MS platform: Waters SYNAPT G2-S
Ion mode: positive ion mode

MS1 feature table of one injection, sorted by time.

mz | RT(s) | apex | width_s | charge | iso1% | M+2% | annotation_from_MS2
831.6691 | 23 | 1.5e3 | 17 | - | - | - |
762.2236 | 39 | 1.5e3 | 52 | - | - | - |
835.2389 | 60 | 3.1e3 | 66 | - | - | - |
781.1537 | 67 | 1.5e3 | 41 | - | - | - |
721.5048 | 76 | 2.7e5 | 17 | 1 | 44 | 10 |
663.4517 | 76 | 2.5e5 | 17 | 1 | 43 | 9 |
701.4076 | 76 | 9.4e4 | 17 | 1 | 41 | 15 |
607.3895 | 76 | 3.1e4 | 17 | 1 | 43 | - |
685.4340 | 76 | 1.8e4 | 17 | 1 | 46 | - |
499.1509 | 76 | 1.1e4 | 17 | - | - | - |
750.5186 | 76 | 7.6e3 | 25 | - | - | - |
483.1771 | 76 | 4.4e3 | 29 | - | - | - |
371.1044 | 76 | 2.9e3 | 17 | - | - | - |
284.2946 | 80 | 8.9e3 | 25 | - | - | - |
401.2657 | 80 | 8.8e3 | 29 | - | - | - |
459.3065 | 80 | 8.5e3 | 22 | - | - | - |
445.2912 | 80 | 8.0e3 | 17 | - | - | - |
503.3334 | 80 | 7.0e3 | 17 | - | - | - |
531.3654 | 80 | 6.5e3 | 25 | - | - | - |
357.2393 | 80 | 5.8e3 | 41 | - | - | - |
429.2977 | 80 | 5.3e3 | 29 | - | - | - |
343.0736 | 80 | 5.1e3 | 25 | - | - | - |
523.3015 | 80 | 4.7e3 | 22 | - | - | - |
519.1793 | 80 | 3.8e3 | 24 | - | - | - |
407.3352 | 80 | 3.5e3 | 17 | - | - | - |
133.0865 | 80 | 2.0e3 | 21 | - | - | - |
239.1486 | 80 | 1.5e3 | 29 | - | - | - |
577.3694 | 84 | 1.7e4 | 21 | - | - | - |
533.3433 | 84 | 1.5e4 | 17 | - | - | - |
635.4105 | 84 | 1.5e4 | 25 | - | - | - |
591.3846 | 84 | 1.3e4 | 21 | - | - | - |
621.3955 | 84 | 1.3e4 | 21 | - | - | - |
489.3185 | 84 | 1.1e4 | 25 | - | - | - |
649.4278 | 84 | 1.0e4 | 21 | - | - | - |
611.3524 | 84 | 8.7e3 | 29 | - | - | - |
556.4396 | 84 | 7.9e3 | 33 | - | - | - |
512.4144 | 84 | 7.8e3 | 29 | - | - | - |
600.4657 | 84 | 6.0e3 | 24 | - | - | - |
737.4783 | 84 | 4.9e3 | 33 | - | - | - |
723.4659 | 84 | 4.5e3 | 25 | - | - | - |
567.3268 | 84 | 4.4e3 | 17 | - | - | - |
644.4927 | 84 | 3.6e3 | 17 | - | - | - |
119.0496 | 84 | 2.5e3 | 16 | - | - | - |
102.0917 | 84 | 1.5e3 | 25 | - | - | - |
227.2010 | 84 | 1.2e3 | 29 | - | - | - |
399.2497 | 84 | 1.2e3 | 49 | - | - | - |
441.1302 | 89 | 2.4e4 | 16 | - | - | - |
167.9937 | 89 | 1.6e4 | 16 | - | - | - |
302.2684 | 89 | 3.1e3 | 21 | - | - | - |
702.4150 | 89 | 1.6e3 | 49 | - | - | - |
331.2078 | 89 | 1.3e3 | 107 | - | - | - |
369.3837 | 93 | 2.7e3 | 12 | - | - | - |
360.3620 | 96 | 1.0e5 | 16 | 1 | 25 | - |
212.2374 | 96 | 5.1e3 | 16 | - | - | - |
388.3935 | 96 | 4.9e3 | 16 | - | - | - |
272.2942 | 96 | 3.8e3 | 17 | - | - | - |
119.0863 | 96 | 2.2e3 | 37 | - | - | - |
341.3537 | 96 | 1.8e3 | 12 | - | - | - |
268.2992 | 96 | 1.7e3 | 20 | - | - | - |
327.3816 | 96 | 1.3e3 | 29 | - | - | - |
413.2659 | 96 | 1.2e3 | 20 | - | - | - |
284.3308 | 101 | 1.7e5 | 13 | 1 | 18 | - |
286.3100 | 101 | 1.7e4 | 17 | - | - | - |
348.3253 | 101 | 5.6e3 | 17 | - | - | - |
256.2999 | 101 | 2.7e3 | 17 | - | - | - |
258.2789 | 109 | 5.2e4 | 12 | 1 | 17 | - |
760.5765 | 109 | 3.2e3 | 20 | - | - | - |
759.5689 | 109 | 2.0e3 | 32 | - | - | - |
240.2321 | 113 | 2.4e5 | 17 | - | - | - |
381.2505 | 113 | 1.5e5 | 17 | - | - | - |
527.2446 | 113 | 1.2e5 | 20 | - | - | - |
483.2189 | 113 | 1.1e5 | 17 | - | - | - |
268.2632 | 113 | 7.0e4 | 25 | - | - | - |
230.2478 | 113 | 6.8e4 | 13 | 1 | 13 | - |
439.1926 | 113 | 5.5e4 | 12 | - | - | - |
409.2815 | 113 | 4.5e4 | 17 | - | - | - |
226.1800 | 113 | 2.6e4 | 17 | - | - | - |
209.1536 | 113 | 1.9e4 | 17 | - | - | - |
365.1565 | 113 | 1.6e4 | 13 | - | - | - |
409.1817 | 113 | 1.4e4 | 20 | - | - | - |
453.2089 | 113 | 1.3e4 | 13 | - | - | - |
497.2343 | 113 | 1.2e4 | 25 | - | - | - |
321.1303 | 113 | 1.1e4 | 17 | - | - | - |
550.3414 | 113 | 9.8e3 | 20 | - | - | - |
541.2602 | 113 | 9.7e3 | 20 | - | - | - |
441.1935 | 113 | 5.7e3 | 12 | - | - | - |
261.1310 | 113 | 3.0e3 | 17 | - | - | - |
133.0865 | 113 | 2.7e3 | 17 | - | - | - |
415.2526 | 113 | 1.9e3 | 25 | - | - | - |
177.1125 | 113 | 1.6e3 | 25 | - | - | - |
308.1849 | 113 | 1.4e3 | 37 | - | - | - |
214.0386 | 113 | 1.3e3 | 20 | - | - | - |
395.1666 | 118 | 4.1e4 | 20 | 1 | 16 | 8 |
379.1929 | 118 | 1.4e4 | 20 | 1 | 15 | - |
203.1502 | 118 | 5.7e3 | 16 | - | - | - |
357.2110 | 118 | 3.0e3 | 12 | - | - | - |
184.1806 | 118 | 2.0e3 | 16 | - | - | - |
351.1409 | 121 | 1.7e4 | 44 | 1 | 14 | - |
831.6786 | 121 | 2.0e3 | 103 | - | - | - |
750.5589 | 121 | 1.9e3 | 24 | - | - | - |
676.2614 | 121 | 1.5e3 | 29 | - | - | - |
336.1703 | 121 | 1.4e3 | 15 | - | - | - |
171.1490 | 121 | 1.4e3 | 44 | - | - | - |
309.2177 | 121 | 1.2e3 | 57 | - | - | - |
441.1257 | 125 | 1.2e3 | 29 | - | - | - |
843.6778 | 130 | 2.4e3 | 103 | - | - | - |
817.6615 | 130 | 1.7e3 | 108 | - | - | - |
465.3433 | 142 | 1.4e3 | 62 | - | - | - |
305.1567 | 142 | 1.2e3 | 180 | - | - | - |
815.6450 | 147 | 1.4e3 | 69 | 1 | 57 | - |
437.3124 | 150 | 1.7e3 | 52 | - | - | - |
688.1968 | 150 | 1.5e3 | 131 | - | - | - |
423.2187 | 154 | 7.1e3 | 25 | - | - | - |
307.1149 | 154 | 3.5e3 | 42 | 1 | 9 | - |
268.2630 | 154 | 3.2e3 | 61 | 1 | 23 | - |
291.1407 | 154 | 3.0e3 | 45 | - | - | - |
762.2244 | 154 | 1.3e3 | 17 | - | - | - |
483.2184 | 158 | 1.8e4 | 20 | 1 | 18 | 13 |
527.2445 | 158 | 1.2e4 | 24 | 1 | 26 | 14 |
409.2814 | 158 | 5.1e3 | 52 | 1 | 26 | - |
467.2453 | 158 | 4.3e3 | 20 | 1 | 26 | - |
511.2702 | 158 | 3.2e3 | 20 | 1 | 34 | - |
321.1305 | 158 | 2.6e3 | 269 | - | - | - |
445.2626 | 158 | 2.4e3 | 20 | 1 | 22 | - |
489.2876 | 158 | 1.8e3 | 17 | - | - | - |
506.3155 | 158 | 1.6e3 | 24 | 1 | 38 | - |
550.3398 | 158 | 1.4e3 | 24 | - | - | - |
571.2702 | 162 | 8.6e3 | 20 | 1 | 26 | 9 |
615.2966 | 162 | 3.9e3 | 22 | 1 | 29 | - |
555.2961 | 162 | 1.6e3 | 20 | - | - | - |
550.3446 | 162 | 1.5e3 | 33 | - | - | - |
497.2340 | 162 | 1.4e3 | 277 | - | - | - |
381.2506 | 167 | 1.6e4 | 32 | 1 | 21 | 8 |
659.3202 | 167 | 2.8e3 | 22 | - | - | - |
365.2765 | 167 | 2.1e3 | 52 | 1 | 26 | - |
343.2953 | 167 | 2.0e3 | 20 | - | - | - |
240.2321 | 170 | 1.1e4 | 52 | 1 | 17 | - |
687.1990 | 170 | 3.4e3 | 197 | - | - | - |
301.2841 | 170 | 1.7e3 | 25 | - | - | - |
538.1616 | 170 | 1.3e3 | 123 | - | - | - |
365.1564 | 175 | 3.0e3 | 294 | - | - | - |
836.2346 | 175 | 2.3e3 | 208 | - | - | - |
298.9204 | 175 | 1.5e3 | 20 | - | - | - |
150.1124 | 187 | 2.8e3 | 17 | - | - | - |
114.8936 | 187 | 2.4e3 | 143 | - | - | - |
610.1822 | 199 | 9.8e3 | 172 | 1 | 58 | - |
815.6485 | 204 | 1.5e3 | 49 | - | - | - |
705.1305 | 207 | 2.0e3 | 151 | 1 | 65 | 58 |
536.1637 | 216 | 3.1e3 | 172 | - | - | - |
537.1641 | 228 | 1.7e3 | 135 | - | - | - |
112.8961 | 232 | 5.3e3 | 147 | - | - | - |
139.9151 | 232 | 2.5e3 | 147 | - | - | - |
233.0781 | 232 | 1.6e3 | 237 | - | - | - |
612.1808 | 236 | 4.4e3 | 165 | - | - | - |
845.6942 | 244 | 2.2e3 | 147 | - | - | - |
277.1043 | 244 | 2.0e3 | 326 | - | - | - |
302.1956 | 256 | 1.3e3 | 24 | - | - | - |
762.2175 | 285 | 1.7e3 | 159 | - | - | - |
226.1800 | 293 | 3.5e3 | 208 | 1 | 20 | - |
453.2085 | 293 | 1.8e3 | 217 | - | - | - |
817.6714 | 301 | 1.4e3 | 49 | 1 | 37 | - |
402.3565 | 301 | 1.3e3 | 220 | 1 | 34 | - |
209.1538 | 305 | 2.6e3 | 225 | - | - | - |
306.3060 | 305 | 1.3e3 | 302 | - | - | - |
845.6849 | 318 | 1.4e3 | 74 | - | - | - |
430.3874 | 318 | 1.3e3 | 138 | - | - | - |
803.6488 | 322 | 1.4e3 | 90 | - | - | - |
409.1823 | 325 | 2.5e3 | 289 | - | - | - |
815.6496 | 325 | 1.7e3 | 123 | - | - | - |
687.2077 | 325 | 1.5e3 | 37 | - | - | - |
612.1817 | 330 | 1.6e3 | 74 | - | - | - |
382.2534 | 342 | 1.8e3 | 163 | - | - | - |
815.6397 | 347 | 1.3e3 | 29 | - | - | - |
827.6533 | 350 | 1.3e3 | 37 | - | - | - |
437.3124 | 354 | 1.4e3 | 188 | - | - | - |
841.6640 | 358 | 1.8e3 | 184 | - | - | - |
844.6805 | 358 | 1.2e3 | 94 | - | - | - |
829.6615 | 362 | 1.6e3 | 21 | - | - | - |
551.3071 | 367 | 6.0e3 | 32 | 1 | 36 | - |
613.2286 | 367 | 3.1e3 | 29 | 1 | 34 | 55 |
276.1578 | 367 | 1.8e3 | 29 | - | - | - |
222.1696 | 415 | 1.6e3 | 57 | - | - | - |
751.2342 | 419 | 1.7e3 | 42 | - | - | - |
111.0920 | 427 | 2.0e3 | 50 | - | - | - |
779.1522 | 427 | 1.6e3 | 17 | - | - | - |
284.1366 | 432 | 6.0e4 | 49 | 1 | 12 | 8 |
268.1628 | 432 | 6.6e3 | 49 | 1 | 13 | - |
174.1239 | 432 | 2.6e3 | 32 | - | - | - |
701.4073 | 432 | 2.3e3 | 42 | 1 | 37 | - |
252.1704 | 432 | 2.2e3 | 37 | - | - | - |
322.2119 | 432 | 2.2e3 | 42 | - | - | - |
170.1297 | 432 | 1.8e3 | 41 | - | - | - |
209.0897 | 432 | 1.7e3 | 49 | - | - | - |
360.1685 | 432 | 1.5e3 | 37 | - | - | - |
225.0635 | 436 | 3.8e3 | 49 | 1 | 14 | - |
203.1501 | 436 | 3.4e3 | 42 | - | - | - |
178.1438 | 436 | 3.4e3 | 77 | - | - | - |
281.0503 | 436 | 2.3e3 | 42 | - | - | - |
166.1075 | 436 | 2.3e3 | 20 | - | - | - |
226.1435 | 436 | 1.7e3 | 52 | - | - | - |
204.1129 | 436 | 1.7e3 | 20 | - | - | - |
779.1447 | 436 | 1.6e3 | 49 | - | - | - |
429.2390 | 436 | 1.6e3 | 41 | - | - | - |
117.1028 | 436 | 1.2e3 | 37 | - | - | - |
246.1811 | 439 | 3.2e5 | 37 | 1 | 11 | 1 |
100.0761 | 439 | 1.2e4 | 37 | 1 | 6 | - |
217.1045 | 439 | 3.6e3 | 45 | - | - | - |
116.0708 | 439 | 2.1e3 | 42 | - | - | - |
228.1703 | 439 | 2.1e3 | 37 | - | - | - |
231.0829 | 439 | 1.3e3 | 32 | - | - | - |
323.1943 | 444 | 2.0e3 | 37 | - | - | - |
290.2070 | 444 | 1.6e3 | 86 | - | - | - |
781.1451 | 444 | 1.5e3 | 41 | 1 | 44 | - |
780.1478 | 444 | 1.4e3 | 41 | - | - | - |
271.2010 | 444 | 1.4e3 | 41 | - | - | - |
731.1346 | 444 | 1.3e3 | 37 | - | - | - |
266.1954 | 444 | 1.3e3 | 29 | - | - | - |
118.0867 | 448 | 1.5e4 | 41 | 1 | 7 | - |
189.1345 | 448 | 9.2e3 | 34 | - | - | - |
112.1124 | 448 | 6.1e3 | 42 | - | - | - |
156.1498 | 448 | 4.3e3 | 89 | 1 | 13 | - |
355.0694 | 448 | 3.3e3 | 37 | 1 | 35 | 25 |
156.0424 | 448 | 3.1e3 | 37 | - | - | - |
663.4523 | 448 | 2.7e3 | 34 | 1 | 55 | - |
146.1655 | 448 | 2.5e3 | 42 | - | - | - |
702.4134 | 448 | 1.2e3 | 24 | - | - | - |
291.1620 | 448 | 1.2e3 | 29 | - | - | - |
832.2370 | 452 | 2.2e4 | 42 | 1 | 79 | 64 |
162.1128 | 452 | 9.4e3 | 22 | 1 | 12 | - |
761.2177 | 452 | 5.0e3 | 42 | 1 | 46 | 15 |
308.2174 | 452 | 4.7e3 | 37 | - | - | - |
194.1537 | 452 | 4.6e3 | 37 | - | - | - |
199.1312 | 452 | 3.5e3 | 29 | - | - | - |
239.1135 | 452 | 3.0e3 | 41 | - | - | - |
298.1870 | 452 | 2.8e3 | 42 | - | - | - |
224.1277 | 452 | 2.2e3 | 42 | - | - | - |
309.2183 | 452 | 1.9e3 | 42 | - | - | - |
429.0876 | 452 | 1.6e3 | 37 | 1 | 38 | - |
341.0164 | 452 | 1.4e3 | 42 | - | - | - |
610.1878 | 456 | 1.8e3 | 29 | - | - | - |
327.1957 | 456 | 1.7e3 | 29 | - | - | - |
104.1074 | 461 | 3.3e3 | 12 | - | - | - |
176.1282 | 461 | 2.7e3 | 41 | 1 | 18 | - |
120.9831 | 464 | 1.3e3 | 24 | - | - | - |
178.1438 | 468 | 8.6e3 | 20 | 1 | 10 | - |
597.3137 | 476 | 1.3e3 | 25 | - | - | - |
134.1179 | 484 | 1.3e4 | 42 | 1 | 7 | - |
330.1569 | 484 | 8.2e3 | 37 | 1 | 19 | - |
292.2014 | 484 | 4.1e3 | 25 | 1 | 19 | - |
120.1022 | 484 | 1.4e3 | 37 | - | - | - |
200.1760 | 489 | 5.8e3 | 33 | 1 | 11 | - |
129.1026 | 489 | 2.1e3 | 37 | - | - | - |
170.1654 | 489 | 1.7e3 | 74 | - | - | - |
275.1741 | 489 | 1.6e3 | 25 | - | - | - |
213.2074 | 489 | 1.3e3 | 50 | - | - | - |
227.2226 | 489 | 1.3e3 | 50 | - | - | - |
160.9016 | 493 | 2.9e3 | 148 | - | - | - |
245.2332 | 493 | 1.9e3 | 49 | - | - | - |
164.1283 | 496 | 3.3e3 | 24 | - | - | - |
190.1437 | 496 | 3.3e3 | 57 | - | - | - |
230.1860 | 496 | 1.5e3 | 29 | - | - | - |
129.1389 | 501 | 7.9e3 | 49 | 1 | 10 | - |
176.8753 | 501 | 4.6e3 | 127 | - | - | - |
146.1655 | 501 | 2.3e3 | 57 | - | - | - |
256.9638 | 501 | 1.5e3 | 42 | - | - | - |
112.1125 | 505 | 6.8e3 | 52 | 1 | 10 | - |
308.2175 | 505 | 4.3e3 | 169 | - | - | - |
385.2794 | 505 | 3.1e3 | 17 | - | - | - |
243.1703 | 505 | 2.7e3 | 54 | - | - | - |
217.1043 | 505 | 2.1e3 | 78 | - | - | - |
287.2439 | 505 | 2.1e3 | 29 | - | - | - |
139.0504 | 509 | 1.5e3 | 46 | - | - | - |
666.6665 | 509 | 1.3e3 | 29 | 3 | 79 | - |
369.1759 | 509 | 1.2e3 | 24 | - | - | - |
121.0402 | 509 | 1.2e3 | 71 | - | - | - |
169.1337 | 513 | 4.8e3 | 255 | - | - | - |
151.6255 | 513 | 3.1e3 | 37 | - | - | - |
308.1852 | 513 | 2.4e3 | 268 | - | - | - |
836.2351 | 518 | 3.9e3 | 206 | - | - | - |
663.4512 | 518 | 3.1e3 | 211 | - | - | - |
247.1836 | 518 | 2.8e3 | 62 | - | - | - |
189.1344 | 518 | 2.3e3 | 53 | - | - | - |
701.4076 | 518 | 1.9e3 | 46 | 1 | 42 | - |
841.6619 | 518 | 1.7e3 | 103 | 1 | 53 | - |
429.2397 | 518 | 1.6e3 | 62 | - | - | - |
457.2705 | 518 | 1.5e3 | 90 | - | - | - |
271.2015 | 518 | 1.3e3 | 49 | - | - | - |
258.1344 | 518 | 1.3e3 | 17 | - | - | - |
429.0874 | 521 | 1.9e3 | 132 | 1 | 44 | - |
356.0701 | 521 | 1.5e3 | 161 | - | - | - |
829.6591 | 521 | 1.4e3 | 66 | - | - | - |
252.1231 | 521 | 1.2e3 | 24 | - | - | - |
355.0692 | 525 | 3.4e3 | 194 | - | - | - |
224.1283 | 525 | 2.9e3 | 112 | - | - | - |
340.2220 | 525 | 1.4e3 | 66 | - | - | - |
832.2373 | 530 | 2.1e4 | 231 | - | - | - |
164.0918 | 530 | 2.0e3 | 44 | - | - | - |
203.1502 | 530 | 1.7e3 | 78 | - | - | - |
831.6764 | 530 | 1.6e3 | 82 | - | - | - |
837.2339 | 530 | 1.5e3 | 95 | 1 | 39 | - |
845.6978 | 530 | 1.4e3 | 49 | - | - | - |
815.6447 | 530 | 1.3e3 | 62 | 1 | 68 | - |
395.2044 | 533 | 2.3e3 | 93 | - | - | - |
228.1702 | 533 | 1.8e3 | 83 | - | - | - |
323.1955 | 533 | 1.7e3 | 132 | - | - | - |
339.2277 | 533 | 1.3e3 | 25 | - | - | - |
229.1544 | 538 | 2.0e3 | 90 | - | - | - |
843.6776 | 538 | 1.8e3 | 83 | 1 | 56 | - |
841.6720 | 538 | 1.5e3 | 29 | - | - | - |
357.2489 | 542 | 6.7e4 | 86 | 1 | 17 | 3 |
375.2227 | 542 | 4.3e3 | 66 | 1 | 28 | - |
194.1539 | 542 | 4.0e3 | 223 | 1 | 20 | - |
281.0507 | 542 | 2.5e3 | 207 | - | - | - |
354.2008 | 542 | 1.8e3 | 41 | 1 | 28 | - |
817.6656 | 542 | 1.7e3 | 107 | - | - | - |
789.6241 | 542 | 1.2e3 | 54 | - | - | - |
758.2187 | 547 | 2.2e4 | 240 | 1 | 67 | 56 |
179.1287 | 547 | 2.2e3 | 78 | - | - | - |
226.1440 | 547 | 1.6e3 | 144 | - | - | - |
843.6695 | 547 | 1.4e3 | 32 | - | - | - |
423.2570 | 547 | 1.3e3 | 37 | 2 | 41 | - |
833.2380 | 550 | 1.7e4 | 231 | 1 | 84 | 43 |
148.0970 | 550 | 1.5e3 | 66 | - | - | - |
133.0864 | 550 | 1.3e3 | 210 | - | - | - |
194.1177 | 554 | 3.6e3 | 107 | - | - | - |
341.0170 | 554 | 1.5e3 | 156 | - | - | - |
297.2166 | 559 | 1.5e3 | 207 | - | - | - |
187.1441 | 562 | 2.6e3 | 95 | - | - | - |
297.1784 | 567 | 1.5e3 | 29 | - | - | - |
188.1395 | 571 | 1.4e4 | 41 | 1 | 10 | - |
442.7450 | 571 | 2.0e3 | 87 | 2 | 82 | - |
143.1184 | 575 | 3.0e3 | 53 | - | - | - |
687.1987 | 575 | 2.6e3 | 273 | - | - | - |
611.1825 | 575 | 1.9e3 | 294 | - | - | - |
279.6855 | 575 | 1.8e3 | 49 | - | - | - |
252.1700 | 575 | 1.3e3 | 111 | - | - | - |
761.2177 | 579 | 6.1e3 | 264 | 1 | 48 | 14 |
796.9028 | 579 | 1.4e3 | 54 | - | - | - |
828.2945 | 583 | 2.6e3 | 53 | 1 | 35 | - |
192.1230 | 587 | 3.0e3 | 124 | - | - | - |
309.2179 | 587 | 1.8e3 | 193 | - | - | - |
162.1127 | 591 | 8.6e3 | 22 | - | - | - |
571.8350 | 591 | 3.8e3 | 49 | 2 | 73 | - |
381.0786 | 599 | 5.4e3 | 61 | 1 | 14 | - |
721.5040 | 599 | 3.8e3 | 296 | - | - | - |
365.1045 | 599 | 2.9e3 | 46 | - | - | - |
333.0855 | 599 | 2.6e3 | 29 | - | - | - |
428.2853 | 599 | 1.4e3 | 63 | - | - | - |
664.4554 | 599 | 1.4e3 | 165 | - | - | - |
341.0195 | 599 | 1.3e3 | 46 | - | - | - |
688.1968 | 599 | 1.2e3 | 211 | - | - | - |
304.1755 | 604 | 3.7e3 | 12 | - | - | - |
191.1391 | 604 | 3.1e3 | 100 | - | - | - |
255.1343 | 608 | 2.0e3 | 20 | - | - | - |
408.2330 | 608 | 2.0e3 | 95 | - | - | - |
837.2425 | 608 | 1.3e3 | 20 | - | - | - |
296.0656 | 611 | 3.2e4 | 34 | 1 | 10 | 7 |
104.1075 | 611 | 1.3e4 | 29 | 1 | 7 | - |
258.1099 | 611 | 1.1e4 | 25 | 1 | 10 | - | C8H21NO6P+
236.9924 | 611 | 5.4e3 | 34 | - | - | - |
280.0946 | 611 | 4.8e3 | 66 | - | - | - |
221.0191 | 611 | 1.2e3 | 32 | - | - | - |
260.1968 | 616 | 7.6e3 | 37 | 1 | 25 | - |
612.1809 | 616 | 1.4e3 | 140 | - | - | - |
144.1023 | 620 | 2.9e3 | 41 | - | - | - |
173.1288 | 620 | 2.3e3 | 112 | - | - | - |
474.7527 | 625 | 3.3e3 | 25 | 2 | 59 | - |
236.1493 | 625 | 1.5e3 | 94 | - | - | - |
145.0975 | 633 | 1.4e3 | 78 | - | - | - |
369.2488 | 637 | 3.9e4 | 61 | 1 | 19 | 3 |
298.1867 | 637 | 4.3e3 | 199 | 1 | 20 | - |
427.2522 | 637 | 1.8e3 | 78 | - | - | - |
536.3164 | 637 | 1.3e3 | 46 | 2 | 52 | - |
276.1436 | 640 | 5.0e3 | 16 | - | - | - |
239.1135 | 645 | 4.1e3 | 153 | 1 | 17 | - |
652.8602 | 645 | 1.4e3 | 21 | 2 | 70 | - |
279.6853 | 649 | 1.2e4 | 53 | 2 | 39 | - |
722.5063 | 649 | 2.3e3 | 169 | - | - | - |
150.1127 | 649 | 1.7e3 | 273 | - | - | - |
258.1095 | 654 | 1.7e4 | 21 | - | - | - | C8H21NO6P+
627.1980 | 654 | 6.6e3 | 29 | 1 | 23 | - |
273.1073 | 654 | 4.7e3 | 17 | - | - | - |
291.1180 | 654 | 4.1e3 | 17 | - | - | - |
310.2012 | 654 | 3.2e3 | 24 | - | - | - |
225.0862 | 654 | 2.7e3 | 17 | - | - | - |
309.1282 | 654 | 2.1e3 | 17 | - | - | - |
166.1076 | 654 | 1.8e3 | 252 | - | - | - |
240.2320 | 657 | 1.0e4 | 174 | 1 | 19 | - |
511.2965 | 657 | 6.8e3 | 24 | 2 | 55 | - |
226.1800 | 657 | 4.4e3 | 249 | - | - | - |
268.2631 | 657 | 4.1e3 | 223 | 1 | 24 | - |
184.0733 | 657 | 3.3e3 | 21 | - | - | - |
209.1538 | 657 | 3.3e3 | 252 | - | - | - |
343.2948 | 657 | 2.2e3 | 74 | - | - | - |
508.7579 | 657 | 1.8e3 | 75 | - | - | - |
786.5960 | 657 | 1.6e3 | 29 | 1 | 65 | - |
296.2942 | 657 | 1.6e3 | 140 | - | - | - |
324.3256 | 657 | 1.6e3 | 119 | - | - | - |
110.0717 | 657 | 1.6e3 | 87 | - | - | - |
371.3257 | 657 | 1.5e3 | 29 | - | - | - |
